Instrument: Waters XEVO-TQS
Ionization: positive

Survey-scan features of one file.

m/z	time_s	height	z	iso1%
488.069	25	7.0e6	-	-
488.005	25	6.5e6	-	-
460.608	25	6.2e6	-	-
628.955	28	7.3e6	-	-
118.241	28	6.2e6	-	-
123.939	38	7.0e6	-	-
117.985	38	6.4e6	-	-
473.922	41	6.6e6	-	-
570.323	47	7.2e6	-	-
683.746	51	7.2e6	-	-
387.824	54	6.6e6	-	-
628.123	54	6.3e6	-	-
528.332	60	6.9e6	-	-
239.754	60	6.6e6	-	-
388.592	63	7.2e6	-	-
528.076	66	6.7e6	-	-
446.525	66	6.2e6	-	-
534.669	73	7.0e6	-	-
452.414	73	6.9e6	-	-
610.009	73	6.3e6	-	-
139.817	79	7.3e6	-	-
165.170	79	7.0e6	-	-
609.753	79	7.0e6	-	-
123.683	89	5.8e6	-	-
164.017	92	5.0e6	-	-
753.002	95	6.5e6	-	-
752.746	98	7.1e6	-	-
753.194	98	6.4e6	-	-
149.804	98	5.0e6	-	-
164.209	98	4.7e6	-	-
164.273	98	4.4e6	-	-
163.761	98	4.4e6	-	-
799.535	98	4.2e6	-	-
164.786	101	7.1e6	-	-
757.739	101	5.4e6	-	-
150.253	101	5.0e6	-	-
799.727	101	5.0e6	-	-
150.060	101	4.6e6	-	-
149.996	101	4.6e6	-	-
758.891	101	3.8e6	-	-
800.111	101	3.3e6	-	-
752.682	104	7.5e6	-	-
758.635	104	5.6e6	-	-
683.618	104	4.9e6	-	-
758.187	104	4.3e6	-	-
752.810	108	6.8e6	-	-
753.130	108	6.7e6	-	-
711.334	108	6.2e6	-	-
753.258	108	6.2e6	-	-
683.554	108	6.0e6	-	-
798.831	108	6.0e6	-	-
799.215	108	5.7e6	-	-
799.279	108	5.5e6	-	-
684.643	108	5.3e6	-	-
711.462	108	5.0e6	-	-
684.322	108	4.8e6	-	-
799.599	108	4.7e6	-	-
683.682	111	7.3e6	-	-
684.195	111	7.1e6	-	-
684.002	111	6.9e6	-	-
539.790	123	6.6e6	-	-
561.937	127	6.7e6	-	-
665.696	136	7.3e6	-	-
628.379	139	7.4e6	-	-
584.789	139	7.3e6	-	-
797.871	146	7.4e6	-	-
578.708	146	7.4e6	-	-
445.757	146	6.7e6	-	-
628.635	146	6.4e6	-	-
540.046	149	7.5e6	-	-
628.251	149	7.4e6	-	-
446.525	152	6.8e6	-	-
683.874	155	7.5e6	-	-
473.986	158	7.5e6	-	-
584.853	158	7.4e6	-	-
267.858	158	6.2e6	-	-
488.069	161	7.1e6	-	-
474.626	161	5.9e6	-	-
628.315	165	7.2e6	-	-
268.306	171	7.4e6	-	-
528.140	171	7.4e6	-	-
496.006	171	7.0e6	-	-
496.582	171	5.8e6	-	-
583.829	174	7.5e6	-	-
267.986	177	7.4e6	-	-
267.922	177	7.1e6	-	-
570.323	180	6.3e6	-	-
165.042	184	7.5e6	-	-
583.957	184	7.3e6	-	-
798.575	184	7.0e6	-	-
517.962	187	6.4e6	-	-
540.622	193	6.3e6	-	-
709.477	196	6.9e6	-	-
540.814	206	7.4e6	-	-
570.515	206	6.1e6	-	-
585.045	209	7.4e6	-	-
489.669	209	7.3e6	-	-
628.251	212	7.2e6	-	-
584.853	212	6.7e6	-	-
753.834	215	7.2e6	-	-
325.921	215	6.3e6	-	-
534.669	218	6.1e6	-	-
460.223	221	7.2e6	-	-
473.922	221	7.1e6	-	-
628.187	221	5.7e6	-	-
628.315	225	7.5e6	-	-
606.616	228	6.3e6	-	-
754.474	231	7.3e6	-	-
606.104	231	6.3e6	-	-
628.571	231	6.2e6	-	-
753.770	234	7.1e6	-	-
798.575	234	7.0e6	-	-
346.278	240	7.5e6	-	-
583.957	240	6.7e6	-	-
528.268	250	6.7e6	-	-
539.854	253	6.9e6	-	-
346.022	256	7.5e6	-	-
496.198	259	6.4e6	-	-
516.618	263	7.0e6	-	-
517.898	269	7.0e6	-	-
516.234	269	6.7e6	-	-
731.240	272	7.5e6	-	-
164.017	272	7.1e6	-	-
714.790	275	7.2e6	-	-
460.287	278	7.2e6	-	-
163.953	278	6.7e6	-	-
375.021	282	7.2e6	-	-
516.170	288	7.5e6	-	-
358.313	291	7.6e6	-	-
623.259	294	7.2e6	-	-
628.571	294	6.9e6	-	-
622.746	297	7.5e6	-	-
513.737	316	7.5e6	-	-
326.498	320	7.2e6	-	-
752.426	320	6.2e6	-	-
516.362	320	5.7e6	-	-
628.507	323	6.6e6	-	-
583.957	326	6.1e6	-	-
528.268	326	5.6e6	-	-
750.378	329	7.1e6	-	-
606.040	332	6.1e6	-	-
628.763	332	5.2e6	-	-
123.555	335	7.5e6	-	-
628.187	335	5.9e6	-	-
752.362	342	7.4e6	-	-
142.122	342	6.7e6	-	-
140.329	345	7.0e6	-	-
180.855	345	5.2e6	-	-
798.703	348	6.0e6	-	-
181.111	351	6.1e6	-	-
511.049	351	5.9e6	-	-
181.175	351	5.4e6	-	-
598.999	354	7.1e6	-	-
180.983	354	6.0e6	-	-
686.947	354	5.8e6	-	-
711.270	354	5.6e6	-	-
606.232	357	7.0e6	-	-
180.919	357	6.2e6	-	-
496.134	357	5.5e6	-	-
540.686	361	6.4e6	-	-
305.692	361	6.0e6	-	-
584.789	361	5.6e6	-	-
628.571	361	5.1e6	-	-
621.658	370	7.5e6	-	-
533.645	370	7.4e6	-	-
564.178	370	6.4e6	-	-
797.871	370	5.8e6	-	-
474.178	373	6.4e6	-	-
606.104	373	6.0e6	-	-
496.326	373	5.9e6	-	-
622.746	373	5.8e6	-	-
562.578	376	6.2e6	-	-
149.932	380	6.7e6	-	-
496.070	380	5.7e6	-	-
516.554	383	5.2e6	-	-
628.251	386	6.4e6	-	-
540.110	389	6.2e6	-	-
326.049	392	6.8e6	-	-
583.893	392	6.6e6	-	-
583.765	392	5.8e6	-	-
608.344	405	6.7e6	-	-
402.611	405	6.2e6	-	-
584.597	411	7.2e6	-	-
711.334	411	6.2e6	-	-
534.733	411	5.5e6	-	-
303.644	418	6.5e6	-	-
388.528	418	6.2e6	-	-
584.725	418	5.5e6	-	-
752.426	418	5.5e6	-	-
474.178	421	7.4e6	-	-
579.220	421	6.6e6	-	-
474.050	421	5.5e6	-	-
622.810	424	5.6e6	-	-
539.982	427	7.4e6	-	-
517.962	427	7.0e6	-	-
539.790	427	6.1e6	-	-
608.280	427	5.4e6	-	-
388.080	430	7.1e6	-	-
606.168	430	6.8e6	-	-
752.362	433	7.1e6	-	-
